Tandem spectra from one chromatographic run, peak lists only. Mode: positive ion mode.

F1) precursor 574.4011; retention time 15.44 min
[260.2446, 7] / [304.1057, 7] / [389.3572, 90] / [433.4071, 14] / [450.0674, 6] / [467.1477, 20] / [467.7742, 9] / [468.3825, 21] / [472.8156, 7] / [481.6939, 16] / [487.0767, 8] / [500.3576, 6] / [507.8315, 21] / [513.2368, 8] / [515.4047, 6] / [523.5922, 14] / [529.7755, 7] / [544.0985, 6] / [556.3297, 24] / [559.1968, 6] / [565.4595, 100] / [566.1166, 52]

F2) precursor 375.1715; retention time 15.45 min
[263.0467, 45] / [319.1092, 100] / [375.1721, 54]

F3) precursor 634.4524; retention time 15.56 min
[121.0648, 24] / [131.0707, 5] / [133.0860, 100] / [135.0805, 3] / [147.0806, 16] / [149.0964, 6] / [163.1119, 6] / [165.0910, 29] / [167.1064, 3] / [175.0963, 3] / [177.1122, 21] / [184.0734, 5] / [191.1062, 5] / [193.1219, 4] / [209.1172, 11] / [211.1324, 3] / [221.1396, 3] / [247.2056, 64] / [273.2209, 6] / [289.2525, 4] / [291.2320, 93] / [335.2592, 3]

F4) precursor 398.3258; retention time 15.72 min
[84.9876, 16] / [149.1779, 3] / [199.1756, 2] / [209.2272, 2] / [219.2771, 11] / [227.1687, 4] / [234.1841, 3] / [238.2799, 3] / [241.1106, 7] / [255.1989, 14] / [269.3250, 8] / [283.2480, 8] / [297.2607, 2] / [299.2247, 6] / [321.1932, 2] / [338.3398, 2] / [339.3174, 100] / [340.2606, 8] / [355.1932, 2] / [363.8635, 2] / [380.3993, 6] / [381.3494, 6]

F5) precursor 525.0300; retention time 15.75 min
[453.1678, 14] / [458.8445, 100] / [463.2946, 3] / [464.3184, 3] / [481.3800, 11] / [482.3460, 3] / [506.4204, 1] / [507.4083, 2]

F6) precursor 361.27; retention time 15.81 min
[85.1137, 7] / [107.0870, 9] / [117.0735, 8] / [119.0027, 12] / [123.0718, 10] / [129.0530, 12] / [131.0902, 9] / [133.0644, 7] / [145.1593, 10] / [147.1088, 12] / [157.0633, 10] / [159.2036, 12] / [171.1068, 11] / [187.1187, 11] / [191.2228, 8] / [197.1231, 7] / [199.2301, 9] / [201.2228, 7] / [203.1815, 59] / [259.1667, 13] / [269.2512, 100] / [343.3446, 9]

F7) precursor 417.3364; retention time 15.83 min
[95.0855, 9] / [97.0646, 45] / [109.1007, 11] / [121.0647, 7] / [123.1164, 7] / [125.0592, 10] / [135.1171, 7] / [147.1167, 10] / [159.1169, 9] / [177.1274, 70] / [205.1947, 7] / [215.1439, 10] / [223.2061, 8] / [229.1582, 8] / [253.1940, 7] / [269.1911, 19] / [271.2048, 12] / [297.2211, 8] / [303.2699, 9] / [381.3152, 76] / [399.3255, 100] / [417.3376, 97]

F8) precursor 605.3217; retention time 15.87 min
[184.0457, 42] / [265.2895, 31] / [267.2821, 25] / [279.1243, 16] / [321.3711, 23] / [405.3269, 14] / [455.0827, 20] / [477.1301, 14] / [511.6091, 14] / [525.5679, 16] / [530.7546, 16] / [532.4774, 27] / [543.4494, 18] / [545.4184, 38] / [546.5829, 23] / [547.4783, 27] / [556.1495, 17] / [570.5063, 17] / [574.6802, 43] / [587.5205, 57] / [588.5506, 100] / [596.7234, 25]

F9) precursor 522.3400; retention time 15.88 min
[104.1068, 3] / [124.9997, 3] / [184.0733, 100] / [185.0770, 31] / [186.0777, 23] / [504.3324, 2]

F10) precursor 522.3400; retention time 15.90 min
[124.9453, 2] / [183.9901, 89] / [184.9806, 35] / [186.0864, 21] / [335.3218, 3] / [393.1035, 1] / [449.5113, 1] / [465.4269, 3] / [491.7524, 4] / [500.9173, 2] / [501.5510, 2] / [502.4188, 3] / [503.4142, 1] / [504.3992, 100] / [505.2170, 3] / [511.3544, 1] / [513.2812, 3] / [514.0016, 1]

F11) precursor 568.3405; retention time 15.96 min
[184.0468, 29] / [221.0693, 1] / [270.2051, 5] / [354.2902, 16] / [427.3973, 25] / [431.1045, 1] / [436.4680, 2] / [468.7118, 1] / [507.3674, 1] / [508.4870, 1] / [509.4534, 5] / [510.5413, 3] / [512.3137, 1] / [514.4965, 1] / [550.4488, 100] / [551.4761, 5]

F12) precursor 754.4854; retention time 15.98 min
[184.0493, 29] / [202.0905, 6] / [302.1170, 9] / [324.2547, 8] / [371.2159, 79] / [372.2195, 5] / [385.2516, 40] / [386.1165, 3] / [453.3248, 100] / [467.3724, 15] / [484.2480, 4] / [569.4893, 5] / [585.5294, 3] / [607.5929, 3] / [613.6750, 4] / [614.5526, 11] / [654.4162, 68] / [655.4706, 5] / [667.3538, 3] / [698.5155, 4] / [707.5543, 17] / [736.5790, 13]

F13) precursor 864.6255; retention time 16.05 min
[90.9159, 3] / [114.9417, 2] / [131.0700, 9] / [133.0859, 100] / [134.9951, 3] / [158.1417, 2] / [177.1120, 23] / [184.0732, 42] / [202.1074, 8] / [237.2916, 3] / [272.2357, 3] / [284.1855, 4] / [291.2260, 3] / [298.1605, 3] / [303.0705, 2] / [304.2671, 2] / [381.2384, 8] / [385.0530, 3] / [512.9924, 3] / [581.3430, 8] / [782.4454, 20] / [850.0910, 2]

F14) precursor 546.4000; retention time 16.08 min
[121.0648, 37] / [133.0860, 100] / [147.0807, 15] / [149.0961, 5] / [165.0911, 51] / [167.9795, 4] / [177.1123, 26] / [184.0734, 67] / [185.0771, 23] / [186.0779, 15] / [191.1066, 6] / [209.1174, 25] / [221.1387, 4] / [247.2058, 59] / [273.2219, 6] / [291.2322, 93] / [315.1810, 6] / [335.2590, 7] / [359.2068, 5] / [403.2329, 18] / [485.2050, 4] / [529.3743, 5]

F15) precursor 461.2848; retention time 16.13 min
[191.1728, 39] / [273.2338, 29] / [284.1714, 21] / [289.3567, 65] / [292.2522, 23] / [309.3156, 13] / [321.1833, 51] / [373.4262, 14] / [380.8400, 21] / [387.4300, 20] / [390.4056, 17] / [400.3678, 57] / [401.1625, 71] / [416.9705, 32] / [419.9942, 19] / [429.2523, 42] / [435.0171, 16] / [439.6796, 19] / [440.7726, 24] / [443.2096, 73] / [444.3882, 100] / [452.2244, 20]

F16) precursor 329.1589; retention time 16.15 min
[119.0973, 1] / [128.9187, 1] / [156.9945, 4] / [177.1976, 3] / [185.1526, 2] / [187.1814, 47] / [207.1559, 3] / [213.1299, 27] / [213.7505, 2] / [217.1188, 12] / [227.2052, 3] / [241.2178, 2] / [250.9569, 12] / [253.0052, 26] / [254.1346, 2] / [259.2372, 11] / [269.2535, 62] / [271.7611, 4] / [273.1143, 100] / [285.2770, 3] / [287.3035, 1] / [311.2251, 13]

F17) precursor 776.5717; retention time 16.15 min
[91.0395, 2] / [117.0909, 2] / [131.0705, 4] / [133.0859, 100] / [150.0365, 1] / [155.9661, 1] / [175.0962, 3] / [177.1121, 23] / [184.0730, 23] / [213.1550, 1] / [251.7290, 1] / [337.8299, 1] / [352.8413, 1] / [368.4153, 2] / [411.0555, 2] / [503.9843, 2] / [513.1049, 1] / [566.2490, 2]

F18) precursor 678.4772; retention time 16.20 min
[121.0647, 28] / [133.0162, 4] / [133.0859, 100] / [135.0811, 9] / [142.0770, 4] / [147.0808, 17] / [149.0961, 14] / [154.1330, 5] / [163.1112, 9] / [165.0909, 27] / [177.1121, 17] / [184.0732, 96] / [206.0128, 4] / [209.1172, 7] / [221.1361, 4] / [247.2054, 46] / [273.2208, 11] / [291.2321, 74] / [369.0023, 5] / [446.9713, 5] / [550.3375, 8]

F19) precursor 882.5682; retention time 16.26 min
[184.1026, 6] / [202.2013, 1] / [216.0714, 8] / [285.2600, 2] / [298.2149, 19] / [302.2522, 4] / [327.3701, 1] / [367.4068, 3] / [385.3376, 12] / [416.3854, 2] / [467.4400, 37] / [499.4136, 47] / [525.5198, 2] / [581.5228, 100] / [585.5865, 14] / [610.5811, 4] / [650.5847, 3] / [668.5585, 22] / [742.6721, 5] / [750.6716, 40] / [782.6476, 63] / [864.6276, 4]

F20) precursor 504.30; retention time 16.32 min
[334.8849, 4] / [353.9661, 1] / [361.3264, 25] / [362.3201, 23] / [363.3215, 100] / [375.7520, 4] / [376.3929, 1] / [443.3682, 1] / [486.3831, 16] / [487.4265, 17] / [495.8180, 1]

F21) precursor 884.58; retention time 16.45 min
[298.1629, 26] / [299.1872, 30] / [300.1830, 8] / [385.2660, 10] / [386.2932, 11] / [467.4432, 14] / [468.3888, 36] / [469.4631, 33] / [499.3951, 13] / [500.4434, 23] / [501.3699, 15] / [581.4302, 39] / [582.4806, 59] / [583.4562, 91] / [669.5127, 16] / [670.5528, 44] / [744.6317, 10] / [751.6613, 12] / [752.6959, 34] / [783.5733, 28] / [784.6755, 100] / [866.7301, 24]

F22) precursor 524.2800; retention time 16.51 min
[164.0443, 6] / [184.1948, 1] / [339.3374, 4] / [366.0129, 1] / [374.1626, 2] / [383.4296, 8] / [401.4206, 6] / [450.3637, 2] / [458.0529, 2] / [458.7589, 1] / [463.2852, 51] / [464.3526, 3] / [466.3655, 2] / [468.3960, 6] / [479.6949, 3] / [481.3566, 100] / [482.4819, 2] / [506.5296, 16] / [507.3745, 4] / [508.2806, 1] / [515.5513, 4] / [516.6008, 4]

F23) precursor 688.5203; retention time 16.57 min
[131.0701, 4] / [133.0858, 100] / [175.0958, 2] / [177.1120, 25] / [184.0730, 11] / [221.1378, 2] / [297.3466, 1] / [469.9749, 1]

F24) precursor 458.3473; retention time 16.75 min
[93.0697, 2] / [107.8648, 2] / [109.9578, 2] / [121.0647, 70] / [133.0859, 91] / [147.0804, 11] / [149.0972, 3] / [165.0909, 85] / [177.1120, 13] / [190.1431, 2] / [209.1173, 31] / [227.1283, 11] / [231.9551, 2] / [247.2057, 36] / [254.1559, 2] / [271.1546, 10] / [271.3374, 2] / [291.2316, 46] / [315.1801, 100] / [335.2789, 2] / [391.4608, 2] / [441.3215, 6]

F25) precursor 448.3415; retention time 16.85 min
[121.0125, 13] / [133.0912, 12] / [135.0563, 13] / [147.0083, 13] / [149.0831, 15] / [157.0650, 29] / [173.1595, 12] / [175.1176, 16] / [177.1165, 12] / [185.1366, 25] / [189.1687, 12] / [203.1327, 16] / [245.2529, 22] / [259.2180, 15] / [269.2878, 37] / [305.3145, 26] / [319.2360, 13] / [336.2792, 14] / [389.4631, 43] / [403.2155, 100] / [430.4704, 15] / [440.0546, 14]

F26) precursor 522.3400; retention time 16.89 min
[184.0273, 19] / [185.0208, 7] / [186.0552, 6] / [216.0539, 2] / [262.1880, 2] / [391.9418, 15] / [392.8335, 2] / [404.8785, 1] / [405.8320, 1] / [414.7544, 9] / [415.4588, 4] / [422.4255, 2] / [502.4937, 3] / [504.4456, 100] / [505.3739, 1] / [513.2300, 10] / [514.0927, 1]

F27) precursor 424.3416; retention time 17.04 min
[109.1249, 10] / [121.0604, 11] / [133.1186, 10] / [149.1723, 11] / [161.0676, 25] / [165.1308, 11] / [175.1134, 15] / [179.1423, 22] / [189.1690, 21] / [221.1610, 11] / [241.1502, 18] / [245.1756, 100] / [255.2057, 21] / [267.2227, 10] / [269.2356, 28] / [281.2170, 36] / [283.2338, 18] / [295.2545, 16] / [309.2808, 22] / [365.3304, 65] / [406.4284, 33] / [407.4100, 75]

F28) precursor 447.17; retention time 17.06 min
[85.0972, 8] / [141.1052, 24] / [177.1430, 5] / [215.2162, 12] / [223.1916, 7] / [241.2558, 5] / [243.2697, 8] / [259.1516, 12] / [271.2571, 24] / [279.1523, 18] / [289.1408, 12] / [307.2945, 6] / [335.2002, 100] / [336.2375, 3] / [387.2845, 4] / [389.3958, 3] / [391.2061, 91] / [392.2596, 4] / [411.3971, 5] / [428.8150, 3] / [429.5039, 15] / [431.2444, 10]

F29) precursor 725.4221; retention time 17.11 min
[159.1189, 7] / [216.1582, 60] / [228.1069, 45] / [298.3095, 41] / [310.2457, 64] / [364.3611, 6] / [428.4180, 13] / [471.4569, 8] / [476.5408, 8] / [499.3860, 100] / [500.5096, 16] / [511.3859, 99] / [512.5045, 6] / [540.7291, 7] / [574.7876, 6] / [581.6423, 10] / [593.5720, 20] / [666.7344, 12] / [689.6249, 7] / [702.2285, 7] / [707.4586, 16] / [708.5046, 7]

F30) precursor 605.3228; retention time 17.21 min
[184.0737, 12] / [265.3085, 7] / [267.1776, 8] / [341.3944, 9] / [401.3422, 6] / [436.4316, 7] / [471.4937, 7] / [477.0137, 7] / [506.0024, 7] / [525.2889, 6] / [533.7811, 8] / [544.7549, 11] / [545.7166, 11] / [547.5302, 6] / [551.5757, 6] / [561.4271, 9] / [563.3131, 6] / [569.4471, 10] / [587.4821, 64] / [588.6078, 100] / [596.3735, 13] / [597.1785, 13]

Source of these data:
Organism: Papio anubis
Acquired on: LTQ Orbitrap Velos (Thermo Scientific)
Material: fetal cardiac tissue
Data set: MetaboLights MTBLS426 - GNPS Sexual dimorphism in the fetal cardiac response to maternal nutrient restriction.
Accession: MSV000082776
